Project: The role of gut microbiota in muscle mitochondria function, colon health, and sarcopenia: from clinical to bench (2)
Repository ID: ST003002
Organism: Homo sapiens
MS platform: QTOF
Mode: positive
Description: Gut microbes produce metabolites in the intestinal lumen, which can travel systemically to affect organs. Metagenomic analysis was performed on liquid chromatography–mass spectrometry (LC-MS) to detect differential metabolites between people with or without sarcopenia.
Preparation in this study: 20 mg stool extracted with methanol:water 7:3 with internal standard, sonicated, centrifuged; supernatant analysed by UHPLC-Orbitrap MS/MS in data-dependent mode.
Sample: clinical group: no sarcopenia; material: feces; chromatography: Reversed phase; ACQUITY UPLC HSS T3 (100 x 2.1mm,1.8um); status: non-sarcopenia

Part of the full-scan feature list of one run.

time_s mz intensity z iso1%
60 251.975 6.5e3 1 9
60 192.962 2.8e3 - -
60 144.988 1.6e3 - -
60 122.072 1.5e3 - -
61 179.147 2.3e4 1 5
61 329.988 9.8e2 - -
61 189.160 3.4e3 - -
62 86.097 5.4e4 1 4
62 149.107 1.1e3 - -
62 145.134 2.7e4 1 6
62 128.107 3.6e3 1 8
64 174.124 2.7e3 - -
64 139.050 2.1e3 - -
65 168.114 1.0e4 1 10
66 230.187 1.4e5 1 7
66 242.000 1.1e4 - -
66 100.076 2.6e3 - -
66 243.998 2.0e3 - -
66 163.986 1.5e3 - -
66 179.964 1.4e3 - -
67 189.124 1.3e3 - -
67 80.050 1.1e3 - -
67 118.086 1.1e3 - -
67 210.112 1.0e3 - -
67 124.040 5.7e4 - -
67 182.082 1.4e4 1 9
67 241.155 7.6e3 1 11
67 150.058 7.5e3 - -
67 245.150 6.6e3 - -
67 204.134 4.6e3 - -
67 133.032 2.9e3 - -
67 104.053 2.6e3 - -
67 152.057 2.0e3 - -
67 123.044 1.8e3 - -
67 158.092 1.7e3 - -
67 227.139 1.6e3 - -
67 219.133 1.6e3 - -
67 164.073 1.5e3 - -
67 188.128 1.5e3 - -
67 168.065 1.5e3 - -
67 78.035 1.2e3 - -
67 102.055 1.1e3 - -
67 174.076 1.1e3 - -
67 202.107 1.1e3 - -
67 89.043 1.0e3 - -
67 110.061 9.9e2 - -
68 137.046 5.4e4 1 4
68 165.131 9.4e3 - -
68 136.062 6.2e3 - -
68 136.075 6.0e3 - -
68 165.055 4.8e3 - -
68 226.108 3.7e3 1 12
68 159.028 3.1e3 - -
68 70.065 1.5e3 - -
68 215.139 1.3e3 - -
68 303.154 1.3e3 - -
68 233.149 1.2e3 - -
68 162.059 3.4e4 1 5
68 145.134 1.5e4 1 7
68 116.053 3.5e3 - -
68 69.070 2.9e3 - -
68 128.107 2.3e3 - -
68 120.012 1.7e3 - -
68 258.181 1.6e3 - -
69 220.119 7.5e3 1 11
69 186.123 1.1e3 - -
70 176.989 7.4e3 - -
70 251.974 3.4e3 - -
70 192.962 1.7e3 - -
70 266.139 1.1e3 - -
70 153.035 2.6e4 1 6
70 125.040 9.2e3 1 6
70 97.045 4.3e3 - -
70 170.061 3.3e3 - -
70 247.129 1.0e3 - -
71 159.150 1.3e5 1 6
72 86.097 1.4e5 1 3
72 132.102 9.6e4 1 4
72 142.123 7.5e3 1 9
72 230.070 1.9e3 - -
72 103.123 1.0e3 - -
73 230.113 2.8e3 - -
73 226.155 2.8e3 1 12
74 229.155 1.0e4 1 9
74 168.065 1.0e3 - -
75 166.073 7.0e3 1 6
75 161.007 3.1e3 - -
75 235.992 1.4e3 - -
75 174.124 1.4e3 - -
75 239.022 1.2e3 - -
75 240.087 1.2e4 1 8
75 268.118 1.1e3 - -
75 217.155 1.0e3 - -
75 156.980 1.0e3 - -
76 196.097 2.9e3 1 13
76 254.102 2.2e3 - -
77 138.092 1.6e3 - -
77 137.046 5.5e3 1 6
77 189.043 4.8e3 1 8
77 200.092 3.3e3 - -
77 108.045 1.4e3 - -
77 185.997 1.4e3 - -
77 211.094 1.0e3 - -
78 135.081 1.8e3 - -
78 153.091 1.8e3 - -
78 152.057 1.5e3 - -
79 74.060 1.1e3 - -
79 244.202 7.3e3 1 11
81 224.128 5.6e3 1 19
81 160.097 1.3e4 1 7
81 142.087 2.5e3 - -
81 194.118 1.8e3 - -
82 182.079 2.9e3 - -
82 98.060 1.1e3 - -
83 301.139 1.6e3 1 20
84 151.062 6.3e3 1 6
85 153.066 4.3e3 1 11
85 86.061 4.3e3 - -
85 217.155 3.5e3 1 15
88 152.107 5.9e4 1 7
88 103.054 3.6e3 - -
88 91.055 1.6e3 - -
89 121.065 8.7e4 1 5
89 434.188 8.9e3 1 15
89 77.039 3.4e3 - -
89 93.070 1.7e3 - -
89 182.129 1.4e3 - -
92 190.945 2.3e3 - -
95 245.161 1.6e3 - -
95 124.024 3.0e3 - -
96 264.090 1.6e3 - -
96 219.133 1.4e3 - -
96 268.118 2.5e3 1 16
99 158.997 3.7e3 - -
99 214.987 3.2e3 1 12
99 172.977 2.2e3 - -
99 254.102 1.6e3 - -
100 246.144 1.1e3 - -
101 131.950 1.7e3 - -
101 260.160 1.5e3 - -
101 82.998 1.3e3 - -
101 99.980 1.0e3 - -
101 173.961 1.3e4 1 6
101 155.975 5.9e3 - -
101 72.938 4.2e3 - -
101 150.055 2.4e3 - -
101 183.102 1.4e3 - -
102 114.948 8.7e3 - -
102 187.064 1.3e3 - -
102 268.104 4.9e4 1 7
102 136.062 8.4e3 1 5
102 330.154 1.7e3 - -
103 203.139 3.0e3 1 15
103 70.981 9.9e2 - -
104 132.102 1.7e3 - -
104 203.059 2.9e3 - -
104 189.123 2.2e3 - -
104 183.076 2.0e3 - -
104 101.060 1.0e3 - -
104 217.038 9.8e2 - -
105 233.149 3.2e3 1 14
105 157.018 5.4e3 - -
105 232.003 2.9e3 1 11
106 281.150 7.1e3 1 15
107 173.129 4.7e3 1 10
107 86.097 2.8e3 - -
107 195.111 1.8e3 - -
107 131.118 1.6e3 - -
107 114.091 1.1e3 - -
107 173.165 2.1e4 1 7
108 267.028 1.0e3 - -
108 107.049 2.5e3 - -
108 149.060 1.5e3 - -
108 91.055 1.2e3 - -
109 120.081 1.4e5 1 5
109 166.087 1.1e5 1 5
109 103.055 1.0e4 1 7
109 131.049 3.9e3 1 10
109 77.039 3.0e3 - -
109 264.054 2.9e3 - -
109 253.155 1.8e3 1 21
109 79.055 1.3e3 - -
109 93.070 1.1e3 - -
109 204.033 1.0e3 - -
109 210.050 1.0e3 - -
110 285.145 2.4e5 1 9
110 270.121 1.6e3 - -
111 191.118 3.4e3 1 10
111 160.076 3.3e3 1 11
111 148.076 1.1e3 - -
112 162.055 3.8e3 1 11
112 205.097 4.8e3 1 14
112 185.117 4.3e3 1 14
113 127.050 1.4e3 - -
113 111.080 1.0e3 - -
114 261.145 1.4e3 - -
114 243.134 1.0e3 - -
114 154.050 2.0e3 - -
114 231.084 1.0e3 - -
115 98.976 5.7e4 - -
115 229.154 1.3e3 - -
116 258.218 9.7e2 - -
116 205.133 5.4e3 1 13
117 219.113 6.0e3 - -
117 250.144 3.1e3 1 14
117 394.258 9.8e2 - -
118 282.134 4.5e4 1 9
118 242.113 2.6e3 - -
119 140.002 7.0e3 - -
119 247.129 9.8e2 - -
120 194.104 1.4e3 - -
121 231.170 4.5e3 1 11
121 160.097 1.4e3 - -
122 100.076 8.8e3 1 5
122 217.105 6.6e3 1 9
122 195.122 3.2e3 - -
122 182.079 1.5e3 - -
122 186.121 1.2e3 - -
123 111.081 2.0e3 - -
123 167.106 1.7e3 - -
123 225.110 1.3e3 - -
124 185.117 1.0e4 - -
124 220.118 6.9e3 1 11
124 242.100 2.7e3 - -
124 234.079 2.4e3 - -
125 354.152 2.1e3 1 17
127 101.950 3.2e3 - -
128 271.081 2.0e3 - -
128 293.063 1.0e3 - -
129 237.160 1.2e3 - -
130 309.180 1.8e3 - -
131 231.170 1.3e4 1 10
131 170.081 1.7e3 - -
131 224.128 1.2e4 1 14
131 165.054 3.3e3 1 11
132 173.165 1.8e3 - -
133 284.197 1.1e3 - -
133 111.044 2.1e3 - -
133 194.038 1.2e3 - -
133 225.074 1.1e3 - -
134 229.154 3.0e3 1 12
135 222.086 1.1e3 - -
136 185.129 8.9e3 1 8
136 126.092 3.2e3 - -
136 207.110 2.0e3 - -
136 143.118 1.1e3 - -
136 162.055 2.0e3 - -
136 208.060 1.4e3 - -
137 187.145 3.4e4 1 6
137 209.126 7.0e3 - -
137 145.134 5.7e3 1 11
137 86.097 3.0e3 - -
137 128.107 2.0e3 - -
139 105.070 1.8e3 - -
139 275.110 1.6e3 - -
139 354.238 1.0e3 - -
139 130.065 1.4e3 - -
140 267.171 3.2e5 1 10
140 250.144 8.7e3 1 14
140 137.060 4.0e3 1 10
141 368.167 8.0e3 1 13
141 312.155 1.2e3 - -
141 210.129 6.1e3 1 13
141 192.095 5.2e3 - -
141 193.102 2.8e3 1 12
141 72.081 1.9e3 - -
142 191.089 1.2e3 - -
142 227.128 3.0e3 1 11
142 267.121 2.0e3 - -
143 261.131 1.6e4 1 8
143 188.070 9.8e3 1 10
143 239.149 8.8e3 1 10
143 205.097 6.7e3 1 12
143 146.060 1.2e3 - -
143 256.175 1.1e3 - -
144 231.170 2.3e3 - -
146 200.047 1.2e4 1 8
146 154.042 8.5e3 1 7
147 234.133 5.0e3 - -
147 309.157 3.4e3 2 29
147 256.116 2.0e3 - -
147 271.081 1.4e3 - -
149 187.180 6.8e3 1 12
149 272.128 3.2e3 1 16
150 218.084 1.1e3 - -
150 350.233 1.0e3 - -
150 281.186 1.3e3 - -
151 229.143 1.8e3 - -
151 237.109 1.5e3 - -
151 197.117 1.4e3 - -
151 179.107 1.0e3 - -
152 153.091 1.4e3 - -
153 265.155 1.6e3 - -
156 319.135 1.7e3 - -
157 245.186 3.9e3 1 13
158 196.097 1.5e3 - -
160 305.157 1.5e4 1 12
160 300.202 8.6e3 1 11
160 283.175 6.1e3 1 12
160 321.130 1.2e3 - -
161 248.114 5.4e3 1 11
161 319.150 1.5e3 1 27
161 142.976 1.6e3 - -
162 213.112 1.2e3 - -
163 201.160 4.1e3 - -
163 223.142 1.1e3 - -
163 169.085 1.5e3 - -
164 215.082 1.9e3 - -
164 444.243 1.7e3 - -
165 114.092 6.0e3 - -
165 323.207 1.2e3 - -
166 245.186 3.6e3 1 13
166 210.113 1.7e3 - -
167 265.155 1.6e3 - -
167 253.105 1.1e3 - -
167 209.079 1.1e3 - -
168 211.095 1.3e3 - -
168 151.075 1.1e3 - -
168 136.062 2.3e3 - -
169 298.097 1.0e4 1 12
169 310.147 2.2e3 1 24
170 256.190 2.3e3 1 11
170 196.097 1.0e3 - -
170 314.175 2.2e3 1 20
170 130.159 1.5e3 - -
170 229.098 1.0e3 - -
173 344.228 1.4e4 1 12
173 349.183 9.9e3 1 13
173 327.201 2.8e3 1 16
173 365.157 1.3e3 - -
175 99.044 1.0e3 - -
175 160.076 1.1e3 - -
176 234.133 1.3e3 - -
177 454.279 3.4e3 1 22
177 263.139 1.1e3 - -
177 162.055 8.9e3 1 7
177 208.060 5.6e3 1 11
177 230.043 4.5e3 - -
177 190.049 1.3e3 - -
178 273.192 2.7e3 1 12
180 245.186 1.4e3 - -
180 195.101 1.0e3 - -
181 320.160 1.7e3 - -
181 227.127 1.2e3 - -
182 191.107 5.7e3 1 12
182 173.096 4.7e3 1 14
182 209.117 2.5e3 - -
182 145.065 1.7e3 - -
182 249.110 1.4e3 - -
182 110.065 1.5e4 1 7
182 185.097 3.7e3 - -
182 82.071 2.7e3 - -
182 223.044 1.6e3 - -
182 113.096 1.3e3 - -
182 297.180 1.2e3 - -
182 267.121 1.1e3 - -
182 229.062 1.1e3 - -
183 265.116 2.4e3 - -
183 287.100 1.6e3 - -
184 338.160 2.0e3 1 22
184 229.097 1.9e3 - -
184 203.032 1.8e3 - -
184 388.254 1.5e4 1 12
184 231.113 7.4e3 1 14
184 105.033 2.6e3 - -
184 409.182 1.0e3 - -
185 393.209 7.5e3 1 12
185 158.096 3.3e3 1 10
185 185.108 2.8e3 1 13
185 371.227 1.6e3 - -
185 127.006 1.1e3 - -
186 279.170 1.2e3 - -
187 344.185 1.2e3 - -
187 207.101 1.2e3 - -
188 167.106 1.8e3 - -
188 225.111 1.5e3 - -
188 265.105 1.2e3 - -
190 231.113 1.5e3 - -
190 183.096 1.3e3 1 22
191 387.154 1.9e3 1 21
191 342.171 1.5e5 1 14
191 297.112 1.4e3 - -
193 340.259 9.8e2 - -
194 396.249 1.1e3 - -
194 432.280 1.5e4 1 14
194 437.235 6.4e3 1 16
195 269.174 1.1e3 - -
196 274.144 1.3e3 - -
196 165.091 9.8e2 - -
199 257.163 6.1e3 1 15
199 235.182 9.9e5 1 13
199 86.097 4.6e4 1 4
203 476.306 1.2e4 1 15
203 481.261 4.8e3 1 19
206 183.093 2.2e3 1 17
206 314.175 2.6e3 1 19
207 577.232 1.1e3 - -
211 520.332 9.8e3 1 15
211 525.287 3.0e3 1 19
211 192.066 4.2e3 - -
